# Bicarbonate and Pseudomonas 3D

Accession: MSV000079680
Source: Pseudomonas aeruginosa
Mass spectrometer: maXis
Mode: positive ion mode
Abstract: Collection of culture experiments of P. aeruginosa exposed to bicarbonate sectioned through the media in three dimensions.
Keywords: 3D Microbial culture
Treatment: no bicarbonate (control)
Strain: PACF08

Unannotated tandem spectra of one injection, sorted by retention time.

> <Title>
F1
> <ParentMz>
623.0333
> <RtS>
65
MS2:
> 136.0471|42
> 188.0633|37
> 265.8294|29
> 289.9502|30
> 354.9407|35
> 363.1933|38
> 401.3420|33
> 435.8504|30
> 475.9777|37
> 478.0035|43
> 540.0038|60
> 541.0073|34
> 591.0485|35
> 623.0414|100

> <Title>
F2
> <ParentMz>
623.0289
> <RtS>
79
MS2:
> 125.9919|53
> 134.9824|47
> 250.9754|38
> 329.9529|41
> 341.2336|41
> 377.8500|41
> 439.0090|45
> 453.4869|47
> 453.9950|49
> 488.7824|51
> 498.5606|48
> 540.0129|38
> 586.1041|40
> 623.0276|100

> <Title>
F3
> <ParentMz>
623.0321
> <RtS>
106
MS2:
> 229.9884|54
> 266.9222|62
> 333.9549|58
> 348.8880|45
> 373.9692|43
> 376.9310|43
> 387.2155|44
> 415.9632|49
> 475.9893|49
> 478.0403|48
> 499.4044|45
> 508.1265|41
> 516.4271|43
> 623.0293|100

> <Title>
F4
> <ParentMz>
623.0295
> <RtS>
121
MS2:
> 171.0890|53
> 204.9676|56
> 233.1371|49
> 317.9147|53
> 334.8780|48
> 414.8408|48
> 416.0035|56
> 477.9314|56
> 477.9846|63
> 485.0190|59
> 540.0161|79
> 585.0169|48
> 589.2603|50
> 623.0374|100

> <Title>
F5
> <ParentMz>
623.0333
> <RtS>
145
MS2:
> 147.1162|42
> 323.0960|37
> 374.8113|36
> 394.1223|38
> 398.9593|40
> 407.3325|50
> 426.7798|46
> 443.2213|37
> 445.9624|46
> 455.9977|41
> 468.8708|44
> 498.9511|36
> 511.6946|63
> 540.0013|100

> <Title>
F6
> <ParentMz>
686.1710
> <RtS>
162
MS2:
> 244.1391|15
> 306.0660|13
> 375.0467|15
> 410.8430|15
> 438.0688|14
> 449.4035|15
> 462.0753|22
> 462.1127|13
> 476.0906|100
> 476.1850|15
> 477.0945|25
> 479.1105|26
> 587.6989|17
> 617.4465|13

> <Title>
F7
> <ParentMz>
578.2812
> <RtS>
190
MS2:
> 129.0672|11
> 130.0604|11
> 136.0750|75
> 137.0818|14
> 185.1267|15
> 231.0975|100
> 232.0978|25
> 233.1261|16
> 261.1281|11
> 357.1790|11
> 360.1567|11
> 378.1281|12
> 464.1694|11
> 563.2183|11

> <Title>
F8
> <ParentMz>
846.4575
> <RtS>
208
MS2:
> 213.1598|23
> 384.2705|20
> 416.1694|22
> 442.2351|15
> 503.2074|21
> 511.3565|20
> 515.2850|25
> 521.2180|45
> 539.3591|19
> 540.3604|17
> 626.3788|20
> 634.2963|24
> 654.3865|19
> 846.4539|100

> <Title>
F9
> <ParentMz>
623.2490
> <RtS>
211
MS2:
> 166.0864|100
> 222.9083|51
> 301.1439|61
> 336.9839|53
> 355.1908|53
> 400.6684|54
> 421.1807|58
> 439.2464|51
> 456.2170|54
> 459.2535|58
> 495.0471|51
> 540.0125|68
> 563.2610|51
> 599.7436|52

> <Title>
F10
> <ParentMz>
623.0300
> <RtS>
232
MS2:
> 249.1584|59
> 277.1473|100
> 344.1590|88
> 390.2330|58
> 400.6803|64
> 401.0782|58
> 447.7272|66
> 460.8522|80
> 475.1499|83
> 489.2659|69
> 543.1302|63
> 579.3958|60
> 604.9440|81
> 621.3091|61

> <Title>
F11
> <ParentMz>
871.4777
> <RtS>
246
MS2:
> 229.1162|16
> 298.1391|17
> 298.1848|17
> 316.1496|36
> 318.1559|15
> 326.1740|47
> 411.2255|22
> 425.2362|20
> 443.2513|100
> 444.2567|22
> 642.3121|17
> 736.3834|16
> 754.4100|21
> 871.4692|54

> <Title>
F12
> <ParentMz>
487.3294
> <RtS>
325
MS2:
> 109.0151|5
> 153.1292|6
> 158.9593|5
> 202.9464|5
> 209.1350|5
> 243.8500|5
> 244.1696|100
> 245.1720|26
> 247.1357|5
> 261.0668|6
> 266.1011|5
> 331.2504|5
> 341.0354|6
> 405.0891|5

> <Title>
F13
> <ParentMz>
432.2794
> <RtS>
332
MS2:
> 88.0843|25
> 120.0942|31
> 161.1270|26
> 215.0463|33
> 217.2088|30
> 219.1319|27
> 224.1240|28
> 234.1187|34
> 247.1609|35
> 326.9092|29
> 355.2136|53
> 355.2586|30
> 413.2617|26
> 432.2834|100

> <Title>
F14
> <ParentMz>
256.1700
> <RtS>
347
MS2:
> 107.0483|14
> 131.0508|14
> 136.9317|18
> 137.0922|16
> 158.0609|14
> 159.0672|67
> 168.0805|15
> 172.0769|22
> 173.0853|32
> 184.0753|100
> 186.0883|18
> 197.1578|14
> 241.0490|14
> 256.1682|30

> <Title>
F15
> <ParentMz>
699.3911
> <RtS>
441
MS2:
> 184.0718|23
> 211.1279|16
> 286.9883|10
> 315.1059|14
> 316.1173|12
> 320.1369|11
> 333.1085|9
> 391.7852|10
> 407.2701|14
> 503.2364|12
> 553.3409|18
> 553.3857|12
> 607.5568|10
> 699.3914|100

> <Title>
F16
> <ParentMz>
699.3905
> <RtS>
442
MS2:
> 98.9835|11
> 184.0733|27
> 211.1362|15
> 282.0427|11
> 315.1063|33
> 316.1481|11
> 317.1279|11
> 407.2755|43
> 408.2743|12
> 503.2450|13
> 548.8702|13
> 553.3254|38
> 680.6875|12
> 699.3890|100

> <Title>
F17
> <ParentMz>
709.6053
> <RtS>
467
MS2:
> 100.0785|8
> 153.1294|7
> 203.0175|7
> 275.2251|9
> 347.2613|11
> 350.2611|10
> 363.2502|10
> 364.2621|7
> 365.2252|8
> 366.2994|100
> 367.3031|36
> 368.8821|7
> 446.3577|8
> 482.9469|7

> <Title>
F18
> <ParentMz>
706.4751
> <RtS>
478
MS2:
> 73.0336|11
> 177.1081|11
> 184.0725|100
> 205.1156|12
> 279.1497|11
> 331.2613|12
> 335.1228|12
> 378.2674|15
> 390.2999|11
> 392.3115|31
> 406.2101|11
> 407.2709|11
> 624.3651|11
> 706.4736|11

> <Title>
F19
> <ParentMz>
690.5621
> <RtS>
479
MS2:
> 298.9545|10
> 312.2803|10
> 319.2221|12
> 321.2388|16
> 327.2473|12
> 335.2461|10
> 347.2514|12
> 357.1421|10
> 377.3176|10
> 392.3135|100
> 392.3774|12
> 393.3164|32
> 394.1190|10
> 435.8459|10

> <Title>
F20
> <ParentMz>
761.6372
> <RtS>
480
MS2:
> 96.0435|6
> 104.1053|7
> 111.1195|6
> 139.0591|6
> 184.0738|60
> 185.0753|7
> 324.8139|7
> 382.1284|6
> 389.2671|7
> 390.2979|6
> 391.2994|6
> 392.3135|100
> 393.3157|34
> 395.2523|6

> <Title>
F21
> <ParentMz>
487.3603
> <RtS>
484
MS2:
> 119.0858|10
> 153.0042|11
> 154.9429|13
> 223.1375|11
> 256.8993|11
> 310.9122|11
> 316.1919|10
> 318.1850|13
> 361.2979|10
> 371.2190|12
> 375.3167|14
> 379.3633|12
> 443.3070|11
> 487.3638|100

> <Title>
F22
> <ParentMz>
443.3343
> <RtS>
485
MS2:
> 109.1046|18
> 119.0922|14
> 159.1138|12
> 164.9342|10
> 191.1782|11
> 215.1223|12
> 228.1416|11
> 268.2851|13
> 282.2708|11
> 307.2009|13
> 395.2169|12
> 427.1791|13
> 441.2937|14
> 443.3346|100

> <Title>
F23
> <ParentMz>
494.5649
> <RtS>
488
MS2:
> 155.0538|12
> 159.1196|16
> 168.0862|13
> 199.0545|12
> 209.1723|13
> 214.1492|12
> 217.0386|13
> 242.2879|15
> 270.2742|14
> 271.0951|12
> 283.2629|14
> 447.2363|14
> 492.3131|13
> 494.5639|100

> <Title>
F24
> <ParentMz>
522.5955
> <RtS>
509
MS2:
> 104.1132|15
> 131.9078|12
> 136.9293|11
> 177.0287|15
> 184.0717|13
> 187.0121|14
> 192.0198|11
> 220.0950|16
> 264.2726|26
> 270.3180|19
> 327.2073|13
> 354.1165|13
> 364.1970|12
> 522.5963|100

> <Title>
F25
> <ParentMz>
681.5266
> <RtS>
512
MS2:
> 184.0746|8
> 233.0798|9
> 238.9214|9
> 284.8480|8
> 305.2412|12
> 310.3268|9
> 316.0961|10
> 349.2713|22
> 350.2686|14
> 351.2483|100
> 353.2670|68
> 354.2669|17
> 387.2903|13
> 590.2991|8

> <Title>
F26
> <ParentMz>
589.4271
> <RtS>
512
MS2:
> 124.0784|13
> 234.2649|13
> 279.1634|14
> 289.1821|13
> 291.2314|12
> 304.1702|13
> 307.2198|17
> 309.2003|13
> 310.1587|14
> 327.2221|21
> 351.2426|18
> 365.2566|14
> 372.2456|13
> 589.4241|100

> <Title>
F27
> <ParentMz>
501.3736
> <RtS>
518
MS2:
> 113.0701|9
> 149.1314|13
> 150.1259|9
> 172.0471|10
> 175.0033|9
> 183.0455|9
> 256.1662|10
> 258.1170|11
> 262.0793|14
> 301.1507|9
> 325.1751|10
> 484.4018|10
> 499.3889|10
> 501.3788|100

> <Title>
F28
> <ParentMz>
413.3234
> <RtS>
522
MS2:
> 109.0775|8
> 121.0984|9
> 177.0923|7
> 184.0717|13
> 203.1533|8
> 208.0901|6
> 210.0733|7
> 214.1203|6
> 231.2050|8
> 242.2913|9
> 319.2703|6
> 355.2023|8
> 411.4677|6
> 413.3259|100

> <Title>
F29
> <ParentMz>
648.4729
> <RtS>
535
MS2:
> 147.1186|13
> 235.1293|14
> 264.2679|37
> 305.2487|13
> 307.1862|13
> 311.2513|14
> 335.2563|14
> 345.2069|16
> 352.2485|20
> 393.3017|16
> 421.2335|18
> 542.3659|13
> 624.4343|14
> 648.4710|100

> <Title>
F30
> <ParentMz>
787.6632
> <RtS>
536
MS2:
> 104.1132|4
> 133.0998|4
> 148.9057|4
> 149.0246|4
> 184.0732|100
> 184.1109|4
> 185.0762|11
> 201.1521|5
> 261.0859|4
> 392.2813|4
> 408.2275|4
> 483.4267|4
> 605.5476|12
> 606.5480|5

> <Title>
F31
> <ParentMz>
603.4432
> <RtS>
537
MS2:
> 89.0591|9
> 168.0965|8
> 214.0269|9
> 216.1083|11
> 307.2314|8
> 309.0074|8
> 323.2509|8
> 335.2546|8
> 335.3036|8
> 377.3244|9
> 444.4104|9
> 475.2190|8
> 507.3735|8
> 603.4426|100

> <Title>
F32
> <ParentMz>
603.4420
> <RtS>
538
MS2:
> 95.0814|8
> 99.0390|7
> 101.0691|7
> 111.0438|9
> 148.0846|7
> 172.1227|7
> 222.1136|7
> 296.9125|9
> 308.3056|8
> 321.2337|12
> 414.7679|8
> 417.3303|8
> 426.3076|7
> 603.4421|100

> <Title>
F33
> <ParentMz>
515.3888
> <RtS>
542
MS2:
> 125.0986|12
> 145.1073|11
> 164.9285|9
> 188.0625|12
> 189.1217|11
> 217.0998|10
> 231.1168|9
> 235.1290|9
> 282.3132|10
> 287.0892|10
> 326.1863|11
> 512.5620|13
> 513.3904|12
> 515.3922|100

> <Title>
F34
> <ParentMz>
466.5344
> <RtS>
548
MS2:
> 98.0722|11
> 101.0772|11
> 123.1148|11
> 124.0739|12
> 135.1188|11
> 139.0285|12
> 214.2500|12
> 217.1913|14
> 217.9624|14
> 224.0586|11
> 242.2824|15
> 349.3154|12
> 424.2996|12
> 466.5339|100

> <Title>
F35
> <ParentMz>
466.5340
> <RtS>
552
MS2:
> 101.0733|17
> 175.1348|10
> 199.0533|10
> 214.2545|9
> 239.1514|10
> 242.2755|9
> 281.0691|9
> 294.3116|9
> 301.1437|8
> 335.2744|12
> 385.2853|9
> 420.3120|9
> 421.2743|9
> 466.5321|100

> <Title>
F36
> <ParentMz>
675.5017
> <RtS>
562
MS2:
> 149.0806|15
> 255.2447|22
> 264.2627|26
> 280.3068|14
> 307.2353|15
> 321.1982|23
> 345.2479|14
> 349.2669|14
> 360.7269|16
> 433.3077|14
> 455.1946|17
> 604.4019|16
> 672.5552|24
> 675.5025|100

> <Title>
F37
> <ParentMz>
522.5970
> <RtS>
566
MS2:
> 155.0982|3
> 165.1226|4
> 169.1624|3
> 193.1200|3
> 193.1642|3
> 270.3197|3
> 271.3251|4
> 272.2899|4
> 381.3248|3
> 385.3123|3
> 393.9165|3
> 422.2128|3
> 434.2898|3
> 522.5956|100

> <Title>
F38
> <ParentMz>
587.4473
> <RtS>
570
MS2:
> 110.0698|15
> 111.0940|15
> 177.1079|14
> 210.0758|15
> 247.0901|15
> 301.1402|14
> 341.8946|16
> 358.2954|17
> 426.2417|16
> 441.3189|15
> 543.4310|15
> 584.6031|15
> 585.3834|15
> 587.4463|100

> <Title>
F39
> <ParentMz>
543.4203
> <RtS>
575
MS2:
> 102.0946|16
> 121.0411|15
> 123.0769|15
> 148.9831|14
> 165.1072|15
> 184.0767|17
> 210.1822|16
> 260.1549|17
> 267.0515|15
> 357.2685|15
> 359.8091|14
> 452.3226|15
> 540.5585|16
> 543.4182|100

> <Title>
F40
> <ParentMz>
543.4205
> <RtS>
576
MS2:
> 95.0619|12
> 146.9207|10
> 147.1184|10
> 158.9664|9
> 178.1329|12
> 179.0813|9
> 188.0394|9
> 195.1028|9
> 201.1321|11
> 213.2509|8
> 231.0744|11
> 251.1670|9
> 293.1324|9
> 543.4205|100

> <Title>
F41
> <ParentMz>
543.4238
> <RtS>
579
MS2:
> 93.0726|16
> 121.0678|16
> 149.0735|16
> 184.8873|15
> 189.1004|12
> 193.0932|12
> 265.1393|15
> 265.1735|13
> 338.7235|13
> 403.0798|14
> 499.4227|12
> 541.2427|13
> 541.4082|20
> 543.4254|100

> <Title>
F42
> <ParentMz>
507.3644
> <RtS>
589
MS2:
> 101.0670|30
> 123.1191|34
> 135.0794|28
> 161.0941|29
> 195.1060|29
> 254.2833|72
> 270.2449|27
> 274.1113|28
> 450.3557|30
> 475.4274|31
> 492.5535|39
> 505.3443|54
> 505.3798|39
> 507.3651|100

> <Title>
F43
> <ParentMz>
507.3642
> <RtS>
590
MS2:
> 95.0815|27
> 114.0935|27
> 140.0828|26
> 165.1153|30
> 169.1653|30
> 254.2806|49
> 258.2810|29
> 279.2860|30
> 282.3128|33
> 286.3157|46
> 337.2431|27
> 459.2239|32
> 492.5519|35
> 507.3672|100

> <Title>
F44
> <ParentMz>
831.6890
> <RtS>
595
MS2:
> 89.0645|11
> 124.9987|10
> 184.0737|100
> 185.0765|12
> 207.9924|9
> 262.2500|10
> 266.9968|12
> 276.9951|9
> 313.2782|9
> 650.6526|9
> 652.6496|10
> 691.6333|13
> 815.6850|9
> 831.7014|25

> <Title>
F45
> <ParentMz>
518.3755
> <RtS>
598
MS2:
> 113.9977|9
> 129.0512|10
> 249.0688|15
> 305.1294|24
> 361.1922|100
> 361.2623|9
> 362.1953|31
> 363.2374|9
> 417.2557|38
> 418.2559|28
> 419.2623|9
> 473.3229|19
> 473.3876|11
> 515.3844|10

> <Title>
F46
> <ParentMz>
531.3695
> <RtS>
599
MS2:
> 119.0853|17
> 171.0472|14
> 218.1702|15
> 249.0691|22
> 305.1286|37
> 360.0356|17
> 361.1923|100
> 362.1942|44
> 417.2555|20
> 418.2639|16
> 473.3130|34
> 474.3161|16
> 485.3966|19
> 529.4825|14

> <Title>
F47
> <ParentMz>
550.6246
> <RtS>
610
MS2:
> 101.0721|9
> 109.0978|10
> 151.0842|12
> 156.0748|9
> 161.1264|10
> 192.0797|10
> 205.0637|10
> 209.1515|9
> 231.1708|11
> 454.2307|12
> 508.5401|14
> 535.5670|11
> 547.2499|10
> 550.6245|100

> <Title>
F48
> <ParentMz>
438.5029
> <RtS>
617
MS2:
> 86.1016|12
> 97.1040|10
> 101.0718|9
> 106.0674|9
> 113.0723|9
> 117.0745|9
> 163.1441|9
> 197.0599|10
> 214.2524|10
> 242.2916|9
> 374.2265|10
> 391.2545|10
> 436.1906|9
> 438.5028|100

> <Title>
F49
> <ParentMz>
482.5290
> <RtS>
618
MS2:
> 83.0863|10
> 126.0698|9
> 173.0233|8
> 177.1025|8
> 185.1625|8
> 226.2538|9
> 230.2473|11
> 231.1893|8
> 254.2830|22
> 257.2647|8
> 282.3224|8
> 388.3460|9
> 480.5443|29
> 482.5295|100

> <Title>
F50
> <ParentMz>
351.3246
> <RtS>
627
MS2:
> 81.0695|17
> 86.0938|20
> 95.0834|26
> 119.0877|18
> 124.0915|19
> 125.0926|19
> 144.0774|17
> 158.1527|18
> 184.0738|31
> 210.1942|20
> 213.1208|20
> 267.1430|18
> 284.2925|100
> 349.2445|17

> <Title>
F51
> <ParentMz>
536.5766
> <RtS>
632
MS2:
> 101.0712|10
> 107.9696|10
> 110.0595|11
> 163.0935|10
> 187.1346|11
> 200.2118|11
> 267.2731|12
> 284.3019|17
> 285.2908|10
> 354.3728|10
> 445.4298|12
> 512.2618|10
> 533.4138|11
> 536.5762|100

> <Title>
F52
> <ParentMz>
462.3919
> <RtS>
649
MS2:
> 101.0672|50
> 107.0483|50
> 137.1272|54
> 139.0683|55
> 148.0896|60
> 165.1230|59
> 179.1350|52
> 179.1537|58
> 225.1309|72
> 228.2645|51
> 371.2412|51
> 397.2423|54
> 459.3781|62
> 462.3982|100

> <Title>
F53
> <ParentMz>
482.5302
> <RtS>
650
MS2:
> 98.9884|14
> 109.1011|14
> 185.1439|10
> 226.2510|18
> 230.2462|14
> 233.2252|9
> 240.2309|10
> 254.2877|14
> 258.2804|12
> 326.3090|11
> 434.3899|11
> 464.5158|12
> 480.5416|18
> 482.5287|100

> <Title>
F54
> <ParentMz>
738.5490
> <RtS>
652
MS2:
> 131.0916|13
> 136.0791|10
> 164.0033|11
> 179.9764|11
> 184.0728|29
> 206.8728|11
> 260.1616|10
> 286.9614|11
> 402.3767|11
> 597.4815|13
> 665.4390|10
> 735.5068|13
> 736.5518|11
> 738.5476|100

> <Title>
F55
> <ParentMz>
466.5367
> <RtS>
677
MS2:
> 86.0590|5
> 95.0878|6
> 101.0728|5
> 184.0695|6
> 242.2858|12
> 254.2540|6
> 265.0815|6
> 292.1818|5
> 312.3313|5
> 353.7286|5
> 366.4472|5
> 386.1221|5
> 422.4312|5
> 466.5352|100

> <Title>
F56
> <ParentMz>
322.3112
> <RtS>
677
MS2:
> 96.0825|12
> 97.0518|13
> 99.0423|13
> 107.0835|11
> 110.0596|13
> 126.0972|12
> 146.0818|11
> 180.0785|10
> 190.1052|12
> 204.9540|10
> 224.1393|13
> 225.1284|11
> 320.2785|17
> 322.3125|100

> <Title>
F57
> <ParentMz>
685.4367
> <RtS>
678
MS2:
> 120.9827|17
> 158.0763|16
> 166.1006|16
> 240.8583|17
> 287.1276|14
> 319.2249|15
> 336.8426|14
> 342.3188|16
> 360.1731|14
> 472.2615|16
> 543.3889|14
> 623.2053|15
> 683.5565|15
> 685.4343|100

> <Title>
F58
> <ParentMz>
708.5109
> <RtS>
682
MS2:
> 87.0426|8
> 205.1073|12
> 495.2637|42
> 495.3926|8
> 496.2693|9
> 540.4010|9
> 551.3276|100
> 551.3883|8
> 552.3321|31
> 607.3922|78
> 608.3964|10
> 609.3951|11
> 663.4543|58
> 664.4528|43

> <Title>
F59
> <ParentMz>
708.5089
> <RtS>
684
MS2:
> 227.2022|10
> 439.2036|12
> 495.2639|38
> 496.2774|16
> 551.3268|71
> 552.3328|14
> 607.3883|100
> 607.4810|9
> 608.3939|36
> 609.3995|17
> 663.4514|90
> 664.4545|38
> 665.4610|9
> 708.4987|8

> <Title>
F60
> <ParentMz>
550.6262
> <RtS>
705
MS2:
> 96.0919|14
> 124.0869|19
> 131.0825|14
> 233.2342|15
> 236.9892|15
> 245.1210|14
> 249.2179|16
> 270.3134|15
> 310.3366|15
> 351.3536|15
> 501.3737|14
> 531.2759|15
> 534.5510|16
> 550.6262|100

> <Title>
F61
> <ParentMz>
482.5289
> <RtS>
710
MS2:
> 101.0750|9
> 107.9673|8
> 148.9784|8
> 179.0416|7
> 181.2319|8
> 195.1557|8
> 215.8394|8
> 226.2480|15
> 254.2830|22
> 258.2758|12
> 282.3111|13
> 465.4804|8
> 480.5500|26
> 482.5288|100

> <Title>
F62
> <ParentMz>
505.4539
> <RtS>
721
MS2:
> 95.0874|66
> 125.0967|66
> 151.1264|47
> 161.1363|44
> 282.1971|46
> 284.2712|46
> 296.2968|53
> 338.3358|46
> 363.3331|51
> 367.2157|57
> 371.2300|44
> 415.3476|49
> 490.5425|44
> 503.4213|100

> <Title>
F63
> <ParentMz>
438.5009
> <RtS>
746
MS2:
> 79.0504|15
> 102.0681|13
> 156.9448|17
> 158.9984|13
> 167.1125|16
> 195.1798|16
> 209.0848|13
> 214.2455|14
> 236.0830|16
> 301.1386|15
> 322.1409|13
> 347.2133|14
> 420.1956|14
> 438.4997|100

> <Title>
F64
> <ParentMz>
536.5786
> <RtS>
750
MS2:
> 106.9521|6
> 124.0876|6
> 177.1697|7
> 185.0743|6
> 265.2794|6
> 270.3169|9
> 274.1783|6
> 284.2933|10
> 286.3471|6
> 343.2221|8
> 482.5336|6
> 534.2719|7
> 534.5597|7
> 536.5797|100

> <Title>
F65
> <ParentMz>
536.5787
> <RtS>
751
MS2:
> 145.1031|7
> 177.1111|7
> 197.1693|8
> 199.1392|7
> 253.1092|8
> 254.0620|7
> 270.3174|8
> 274.0691|7
> 301.1411|7
> 307.1801|8
> 322.2470|9
> 499.2943|8
> 508.7729|9
> 536.5782|100

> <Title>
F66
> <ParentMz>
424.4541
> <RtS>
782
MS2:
> 102.0943|12
> 106.0679|13
> 155.0496|12
> 163.1449|11
> 174.9963|14
> 200.2025|20
> 228.2306|12
> 245.1316|10
> 256.2639|18
> 269.1624|10
> 303.2739|10
> 324.3302|13
> 332.2621|11
> 424.4518|100

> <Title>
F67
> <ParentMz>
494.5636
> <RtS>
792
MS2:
> 124.0801|12
> 124.9372|11
> 138.0876|13
> 182.9917|17
> 184.8935|14
> 247.1219|11
> 249.1458|14
> 292.0652|18
> 353.1070|11
> 354.1199|11
> 371.0033|11
> 375.1960|12
> 438.4674|12
> 494.5654|100

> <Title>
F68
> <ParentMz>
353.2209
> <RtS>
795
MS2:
> 81.0713|16
> 109.1044|19
> 117.0725|21
> 124.0848|36
> 134.9617|15
> 148.0868|39
> 172.0865|31
> 198.1079|15
> 213.1121|26
> 230.1410|100
> 231.1465|22
> 236.9803|17
> 254.1420|34
> 268.0601|16

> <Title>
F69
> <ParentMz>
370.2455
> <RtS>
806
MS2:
> 124.0864|100
> 125.0869|12
> 148.0871|7
> 192.9155|9
> 198.9591|8
> 202.8982|8
> 222.8696|9
> 245.0837|8
> 268.2612|26
> 286.8505|10
> 304.9883|8
> 324.3272|12
> 324.3871|10
> 341.2849|9

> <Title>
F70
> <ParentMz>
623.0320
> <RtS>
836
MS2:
> 86.9257|86
> 111.1204|78
> 375.4078|69
> 394.8169|72
> 395.9789|78
> 396.7744|70
> 406.8350|68
> 413.9706|63
> 477.9913|100
> 481.8502|68
> 501.1333|76
> 535.1774|62
> 563.0059|62
> 623.0318|97

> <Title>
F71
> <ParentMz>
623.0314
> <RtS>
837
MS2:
> 244.9873|27
> 283.1358|27
> 329.9600|25
> 393.8065|26
> 393.9722|34
> 415.9669|29
> 434.9575|27
> 450.2669|30
> 526.2710|28
> 530.7173|30
> 540.0098|100
> 560.0104|28
> 603.0875|33
> 623.0276|42
